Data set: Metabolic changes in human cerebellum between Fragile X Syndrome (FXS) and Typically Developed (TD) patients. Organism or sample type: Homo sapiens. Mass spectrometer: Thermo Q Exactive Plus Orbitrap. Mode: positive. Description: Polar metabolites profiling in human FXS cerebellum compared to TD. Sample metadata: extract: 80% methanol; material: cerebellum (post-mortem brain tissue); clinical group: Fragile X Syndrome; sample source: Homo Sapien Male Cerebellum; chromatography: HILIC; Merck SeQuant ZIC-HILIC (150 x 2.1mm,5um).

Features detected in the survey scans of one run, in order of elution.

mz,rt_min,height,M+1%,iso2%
650.975,13.09,8.0e4,-,-
134.081,13.09,4.7e4,-,-
610.183,13.09,2.6e4,-,-
206.083,13.09,2.6e4,-,-
180.138,13.09,2.4e4,-,-
247.897,13.09,2.3e4,-,-
255.195,13.09,1.7e4,-,-
705.222,13.12,2.0e5,-,-
651.205,13.12,5.9e4,-,-
846.062,13.12,4.2e4,-,-
199.133,13.12,2.8e4,-,-
144.066,13.12,1.9e4,-,-
212.033,13.12,1.6e4,-,-
769.059,13.14,1.6e5,-,-
714.892,13.14,8.6e4,-,-
768.968,13.14,8.3e4,-,-
260.172,13.14,6.6e4,-,-
112.018,13.14,4.0e4,-,-
147.065,13.14,2.5e4,-,-
285.181,13.14,2.5e4,-,-
130.590,13.14,2.3e4,-,-
239.128,13.14,2.3e4,-,-
154.123,13.14,2.2e4,-,-
753.518,13.14,2.0e4,-,-
705.305,13.16,1.5e5,-,-
845.861,13.16,4.4e4,-,-
114.055,13.16,2.5e4,-,-
173.165,13.16,2.3e4,-,-
235.080,13.16,2.1e4,-,-
182.118,13.16,2.0e4,-,-
769.241,13.19,1.2e5,-,-
705.638,13.19,3.3e4,-,-
171.100,13.19,3.1e4,-,-
152.107,13.19,2.7e4,-,-
705.472,13.21,7.3e4,-,-
122.077,13.21,5.3e4,-,-
216.159,13.21,2.9e4,-,-
254.898,13.21,2.7e4,-,-
199.169,13.21,2.4e4,-,-
116.976,13.21,2.0e4,-,-
120.066,13.21,2.0e4,-,-
769.605,13.24,3.9e4,-,-
650.896,13.24,3.6e4,-,-
224.881,13.24,2.4e4,-,-
174.149,13.24,2.0e4,-,-
195.088,13.26,2.6e4,-,-
213.148,13.26,2.4e4,-,-
300.906,13.29,2.6e4,-,-
336.311,13.29,1.9e4,-,-
307.948,13.31,3.2e4,-,-
212.080,13.31,2.7e4,-,-
212.109,13.31,2.5e4,-,-
437.345,13.31,2.4e4,-,-
119.040,13.33,2.7e4,-,-
241.216,13.33,2.1e4,-,-
156.978,13.33,1.5e4,-,-
796.540,13.36,2.8e4,-,-
81.070,13.36,2.3e4,-,-
173.165,13.36,2.3e4,-,-
196.876,13.36,2.2e4,-,-
239.106,13.36,2.1e4,-,-
155.047,13.38,2.5e4,-,-
143.154,13.41,2.7e4,-,-
251.200,13.41,2.6e4,-,-
325.143,13.43,2.1e4,-,-
74.094,13.45,3.7e4,-,-
183.149,13.45,2.9e4,-,-
182.190,13.45,1.9e4,-,-
140.082,13.48,3.1e4,-,-
714.556,13.48,2.9e4,-,-
199.133,13.48,2.0e4,-,-
256.263,13.48,2.0e4,-,-
136.022,13.50,2.4e5,-,-
174.112,13.50,2.7e4,-,-
290.269,13.50,2.6e4,-,-
285.181,13.50,2.3e4,-,-
144.066,13.50,2.0e4,-,-
316.284,13.50,1.9e4,-,-
758.220,13.53,2.7e4,-,-
227.200,13.53,2.6e4,-,-
211.169,13.53,2.4e4,-,-
257.914,13.53,1.8e4,-,-
174.007,13.55,2.0e4,-,-
162.983,13.58,3.8e4,-,-
212.033,13.58,2.4e4,-,-
107.049,13.58,2.3e4,-,-
167.118,13.58,1.9e4,-,-
195.138,13.60,2.9e4,-,-
174.149,13.60,2.4e4,-,-
155.957,13.60,2.1e4,-,-
184.133,13.60,2.1e4,-,-
336.311,13.60,1.6e4,-,-
249.929,13.62,3.4e4,-,-
171.157,13.62,2.7e4,-,-
181.122,13.62,2.4e4,-,-
166.065,13.62,2.3e4,-,-
248.895,13.62,2.0e4,-,-
212.081,13.65,2.9e4,-,-
300.906,13.65,2.7e4,-,-
271.226,13.65,2.5e4,-,-
753.518,13.65,2.3e4,-,-
130.050,13.65,2.1e4,-,-
227.164,13.65,2.1e4,-,-
197.154,13.65,1.8e4,-,-
255.195,13.67,2.7e4,-,-
88.073,13.70,4.2e4,-,-
420.332,13.70,2.7e4,-,-
182.118,13.70,2.2e4,-,-
112.018,13.72,3.2e4,-,-
147.065,13.72,2.4e4,-,-
182.190,13.72,2.0e4,-,-
235.080,13.72,1.7e4,-,-
216.878,13.75,3.2e4,-,-
219.174,13.77,3.2e4,-,-
239.106,13.77,2.4e4,-,-
294.227,13.77,2.1e4,-,-
97.065,13.77,1.7e4,-,-
252.144,13.77,1.7e4,-,-
197.165,13.77,1.7e4,-,-
98.985,13.79,2.2e4,-,-
342.139,13.82,1.7e4,-,-
256.175,13.84,1.9e4,-,-
269.247,13.84,1.8e4,-,-
212.957,13.84,1.5e4,-,-
154.123,13.87,2.6e4,-,-
139.941,13.87,2.3e4,-,-
388.181,13.87,1.8e4,-,-
125.082,13.89,2.4e4,-,-
209.154,13.91,2.6e4,-,-
236.868,13.91,2.6e4,-,-
136.076,13.91,2.0e4,-,-
219.027,13.91,2.0e4,-,-
221.928,13.94,2.9e4,-,-
202.144,13.94,2.6e4,-,-
203.007,13.94,2.5e4,-,-
333.169,13.94,2.1e4,-,-
226.180,13.94,2.1e4,-,-
184.181,13.94,2.0e4,-,-
194.154,13.94,1.9e4,-,-
285.181,13.94,1.9e4,-,-
302.196,13.94,1.8e4,-,-
134.081,13.96,4.3e4,-,-
278.898,13.96,3.7e4,-,-
166.086,13.96,2.8e4,-,-
308.279,13.96,1.9e4,-,-
248.931,13.99,5.4e4,-,-
182.897,13.99,2.4e4,-,-
222.149,13.99,2.1e4,-,-
336.311,13.99,2.1e4,-,-
149.096,14.01,2.8e4,-,-
254.898,14.01,2.7e4,-,-
137.025,14.01,2.6e4,-,-
256.263,14.01,2.2e4,-,-
198.124,14.01,1.6e4,-,-
192.138,14.04,2.5e4,-,-
274.274,14.04,2.2e4,-,-
251.070,14.04,2.0e4,-,-
74.101,14.04,1.9e4,-,-
171.157,14.06,2.7e4,-,-
182.118,14.06,2.6e4,-,-
253.216,14.06,1.9e4,-,-
164.092,14.08,3.0e4,-,-
171.100,14.08,2.5e4,-,-
188.107,14.08,1.7e4,-,-
370.233,14.08,1.6e4,-,-
212.081,14.11,2.5e4,-,-
136.112,14.11,2.5e4,-,-
124.043,14.13,4.4e4,-,-
258.170,14.13,2.0e4,-,-
260.947,14.13,1.7e4,-,-
213.112,14.16,1.9e4,-,-
278.211,14.16,1.8e4,-,-
209.154,14.18,2.2e4,-,-
187.144,14.18,1.9e4,-,-
156.984,14.18,1.5e4,-,-
176.092,14.21,2.9e4,-,-
140.996,14.23,2.8e4,-,-
83.050,14.23,2.4e4,-,-
155.047,14.23,2.3e4,-,-
258.911,14.23,2.0e4,-,-
285.181,14.25,3.0e4,-,-
155.957,14.25,2.3e4,-,-
116.976,14.25,2.3e4,-,-
213.123,14.25,1.8e4,-,-
157.984,14.25,1.5e4,-,-
144.066,14.28,2.8e4,-,-
536.165,14.28,2.3e4,-,-
201.123,14.28,2.3e4,-,-
137.071,14.28,2.3e4,-,-
182.165,14.28,1.9e4,-,-
227.164,14.28,1.9e4,-,-
333.169,14.28,1.7e4,-,-
139.942,14.28,1.7e4,-,-
248.895,14.30,2.4e4,-,-
249.893,14.30,2.3e4,-,-
214.981,14.33,3.3e4,-,-
437.345,14.33,3.0e4,-,-
684.201,14.35,2.9e4,-,-
198.185,14.35,2.3e4,-,-
211.169,14.35,2.0e4,-,-
302.196,14.35,2.0e4,-,-
212.033,14.35,2.0e4,-,-
128.082,14.35,1.9e4,-,-
247.897,14.37,2.4e4,-,-
222.149,14.37,2.4e4,-,-
238.936,14.37,2.2e4,-,-
194.154,14.37,2.2e4,-,-
186.944,14.37,2.2e4,-,-
147.076,14.37,1.9e4,-,-
150.991,14.40,2.8e4,-,-
230.139,14.40,2.4e4,-,-
226.180,14.40,2.4e4,-,-
212.109,14.40,2.0e4,-,-
284.961,14.40,1.8e4,-,-
82.014,14.42,3.7e4,-,-
129.066,14.42,2.8e4,-,-
224.881,14.42,2.7e4,-,-
257.914,14.42,2.0e4,-,-
253.216,14.42,2.0e4,-,-
164.070,14.42,1.4e4,-,-
290.269,14.45,2.1e4,-,-
84.045,14.45,1.8e4,-,-
223.169,14.47,2.3e4,-,-
151.112,14.47,2.0e4,-,-
185.128,14.47,1.9e4,-,-
365.105,14.50,2.5e4,-,-
120.066,14.50,2.1e4,-,-
212.081,14.52,3.3e4,-,-
97.065,14.52,2.3e4,-,-
142.098,14.52,2.2e4,-,-
134.081,14.54,5.3e4,-,-
141.051,14.54,3.0e4,-,-
166.123,14.54,2.9e4,-,-
120.089,14.54,2.3e4,-,-
196.876,14.57,2.6e4,-,-
211.169,14.57,2.2e4,-,-
125.071,14.59,1.3e5,-,-
167.118,14.59,2.1e4,-,-
237.944,14.59,2.0e4,-,-
183.186,14.62,2.6e4,-,-
81.070,14.62,2.5e4,-,-
316.284,14.62,1.9e4,-,-
125.082,14.64,2.8e4,-,-
256.263,14.64,2.7e4,-,-
241.216,14.64,2.5e4,-,-
168.946,14.64,2.4e4,-,-
235.080,14.64,2.2e4,-,-
212.128,14.64,1.5e4,-,-
74.100,14.66,4.1e4,-,-
120.972,14.66,2.7e4,-,-
290.269,14.66,2.6e4,-,-
300.217,14.66,2.5e4,-,-
169.097,14.66,2.1e4,-,-
188.107,14.66,1.5e4,-,-
196.126,14.69,2.6e4,-,-
300.253,14.69,2.6e4,-,-
187.097,14.69,2.5e4,-,-
159.157,14.69,2.4e4,-,-
294.206,14.69,2.2e4,-,-
758.220,14.69,2.0e4,-,-
251.201,14.71,2.5e4,-,-
184.133,14.71,1.9e4,-,-
213.947,14.71,1.9e4,-,-
488.358,14.74,3.3e4,-,-
309.041,14.74,2.9e4,-,-
239.128,14.74,2.3e4,-,-
171.100,14.74,2.1e4,-,-
240.143,14.74,1.9e4,-,-
184.181,14.74,1.8e4,-,-
272.222,14.79,2.0e4,-,-
238.936,14.79,2.0e4,-,-
183.149,14.81,2.7e4,-,-
197.165,14.81,2.2e4,-,-
302.196,14.81,2.0e4,-,-
123.081,14.81,2.0e4,-,-
171.157,14.83,3.0e4,-,-
258.170,14.83,2.3e4,-,-
249.893,14.86,2.6e4,-,-
119.090,14.86,2.5e4,-,-
255.232,14.86,2.5e4,-,-
274.274,14.86,2.3e4,-,-
684.202,14.86,2.2e4,-,-
165.102,14.86,1.8e4,-,-
74.076,14.86,1.6e4,-,-
275.258,14.86,1.5e4,-,-
114.105,14.88,2.3e4,-,-
198.185,14.88,2.2e4,-,-
333.169,14.88,2.1e4,-,-
214.144,14.88,1.8e4,-,-
170.154,14.88,1.8e4,-,-
284.295,14.88,1.8e4,-,-
174.149,14.91,2.6e4,-,-
212.110,14.91,2.3e4,-,-
198.149,14.91,2.2e4,-,-
159.157,14.91,2.1e4,-,-
253.216,14.91,2.1e4,-,-
136.076,14.91,2.0e4,-,-
336.311,14.91,2.0e4,-,-
272.258,14.91,1.8e4,-,-
74.090,14.91,1.8e4,-,-
88.073,14.93,4.7e4,-,-
308.007,14.93,2.7e4,-,-
284.961,14.93,2.3e4,-,-
244.227,14.93,1.8e4,-,-
437.345,14.96,2.7e4,-,-
87.045,14.96,2.5e4,-,-
216.159,14.96,2.5e4,-,-
308.279,14.96,2.1e4,-,-
222.149,14.96,1.9e4,-,-
155.082,14.96,1.9e4,-,-
294.206,14.98,2.2e4,-,-
131.082,14.98,2.1e4,-,-
89.073,15.00,2.7e4,-,-
155.957,15.00,2.6e4,-,-
239.106,15.00,2.4e4,-,-
107.967,15.03,2.7e4,-,-
151.087,15.03,1.9e4,-,-
144.065,15.03,1.8e4,-,-
84.064,15.05,1.8e4,-,-
197.154,15.08,2.7e4,-,-
96.064,15.08,2.6e4,-,-
212.081,15.08,2.5e4,-,-
284.295,15.08,2.0e4,-,-
251.070,15.08,2.0e4,-,-
202.144,15.10,2.6e4,-,-
209.154,15.10,2.6e4,-,-
149.096,15.10,2.5e4,-,-
169.122,15.10,2.1e4,-,-
255.232,15.10,2.1e4,-,-
184.170,15.12,2.4e4,-,-
370.201,15.12,2.1e4,-,-
796.540,15.12,2.1e4,-,-
132.077,15.15,4.2e4,-,-
140.996,15.15,3.5e4,-,-
121.101,15.15,1.8e4,-,-
112.018,15.17,3.7e4,-,-
164.092,15.17,2.5e4,-,-
120.066,15.17,1.8e4,-,-
227.200,15.17,1.7e4,-,-
201.160,15.17,1.7e4,-,-
173.165,15.20,2.8e4,-,-
288.196,15.20,2.2e4,-,-
239.128,15.20,2.1e4,-,-
365.105,15.20,1.8e4,-,-
188.107,15.20,1.8e4,-,-
147.076,15.22,2.1e4,-,-
124.041,15.25,3.9e4,-,-
420.332,15.25,2.4e4,-,-
212.128,15.25,2.3e4,-,-
235.080,15.25,1.9e4,-,-
144.065,15.27,2.0e4,-,-
74.103,15.27,1.9e4,-,-
210.197,15.27,1.7e4,-,-
182.118,15.29,2.5e4,-,-
213.947,15.29,2.1e4,-,-
758.220,15.29,1.9e4,-,-
237.944,15.29,1.8e4,-,-
283.226,15.29,1.8e4,-,-
171.100,15.32,3.1e4,-,-
212.109,15.32,2.5e4,-,-
753.518,15.32,2.4e4,-,-
119.090,15.34,2.3e4,-,-
155.047,15.34,2.3e4,-,-
272.222,15.34,2.1e4,-,-
186.944,15.34,2.1e4,-,-
237.955,15.37,2.9e4,-,-
227.164,15.37,2.4e4,-,-
163.123,15.37,1.9e4,-,-
84.045,15.37,1.7e4,-,-
134.986,15.37,1.6e4,-,-
140.996,15.39,2.3e4,-,-
173.156,15.39,1.8e4,-,-
112.018,15.42,3.1e4,-,-
239.128,15.42,2.3e4,-,-
137.071,15.42,2.1e4,-,-
684.202,15.42,1.8e4,-,-
171.142,15.44,3.3e4,-,-
125.082,15.44,2.7e4,-,-
146.081,15.46,2.3e5,-,-
88.079,15.46,4.3e4,-,-
238.936,15.46,2.4e4,-,-
201.112,15.46,1.9e4,-,-
126.055,15.46,1.9e4,-,-
203.184,15.49,2.5e4,-,-
182.897,15.49,2.2e4,-,-
194.154,15.51,2.3e4,-,-
390.348,15.51,2.1e4,-,-
196.876,15.54,3.1e4,-,-
212.033,15.54,2.5e4,-,-
201.123,15.54,2.2e4,-,-
154.123,15.56,2.4e4,-,-
157.086,15.56,2.1e4,-,-
249.893,15.56,1.9e4,-,-
188.107,15.56,1.9e4,-,-
240.143,15.56,1.5e4,-,-
124.041,15.58,4.9e4,-,-
272.222,15.58,3.5e4,-,-
300.906,15.58,2.3e4,-,-
182.190,15.58,2.1e4,-,-
248.895,15.58,1.9e4,-,-
